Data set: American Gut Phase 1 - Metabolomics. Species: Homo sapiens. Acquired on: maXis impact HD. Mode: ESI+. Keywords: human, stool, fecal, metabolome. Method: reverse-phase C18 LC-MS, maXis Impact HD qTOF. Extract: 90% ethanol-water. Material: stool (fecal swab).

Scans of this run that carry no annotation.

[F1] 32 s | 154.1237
strong (>30%): 154.1220
medium (5-30%): 83.0497 98.9524 113.9635 122.0309 129.9441 131.9656

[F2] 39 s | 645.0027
strong (>30%): 92.9958 119.0491 175.0082 206.8852 313.9173 333.1534 355.0189 393.9908 415.1705 449.8137 449.9167 492.7471 506.7755 532.9708 582.0222 624.2118 641.5048 644.9957
medium (5-30%): 392.9625

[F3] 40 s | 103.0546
strong (>30%): 103.0542
medium (5-30%): 77.0411

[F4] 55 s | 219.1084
strong (>30%): 217.1062 219.1073
medium (5-30%): 90.0577 130.9819 135.0453 157.1061 162.0075 167.0234 176.9319 178.9265 184.0993 191.0013 194.9454 195.0213 208.0171 217.0460

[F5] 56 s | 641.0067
strong (>30%): 379.9591 569.9415 593.1647 601.0862 602.0195 641.0086
medium (5-30%): 229.9129 254.9174 326.8562 460.9798 518.0291 523.9561 539.0988 565.0281 574.7635 594.8621 602.2064 621.9866

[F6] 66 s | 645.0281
strong (>30%): 176.0971 303.9702 481.3744 504.8019 519.7929 562.0048 579.9910 582.0104 602.0291 633.4952 641.4998

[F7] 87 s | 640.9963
strong (>30%): 96.0415 125.9919 205.0998 265.9424 288.9384 331.9570 378.3061 412.9587 432.7111 453.9517 522.1941 527.1249 533.3791 581.9935 583.0269 597.4107 597.9636 602.0338

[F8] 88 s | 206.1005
strong (>30%): 146.0592 188.0696
medium (5-30%): 118.0677 144.0808 159.0924 189.0748
weak (<5%): 136.1212 167.9738 170.0585

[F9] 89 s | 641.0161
strong (>30%): 164.9669 197.8165 197.8356 205.0987 207.9872 271.0062 312.0046 423.4070 444.4772 504.7843 518.7859 570.7403 582.0238 602.0267 603.0096 622.0182
medium (5-30%): 312.7547 330.9390 539.9874 562.0129 574.3066 593.2957

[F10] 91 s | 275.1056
strong (>30%): 275.1093
medium (5-30%): 120.0904 174.8960 175.1025 203.9346 206.0436 216.9415 216.9626 233.9852 259.0295 266.9235

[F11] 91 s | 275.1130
strong (>30%): 113.9648 135.0466 147.0509 156.8878 202.9896 215.0590 217.1102 257.8182 268.8846 271.0515

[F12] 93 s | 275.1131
strong (>30%): 275.1093
medium (5-30%): 192.9124 205.0576 210.9211 215.9926 231.0788 258.0399 259.1163 263.0315 266.9253 268.9105
weak (<5%): 234.0341
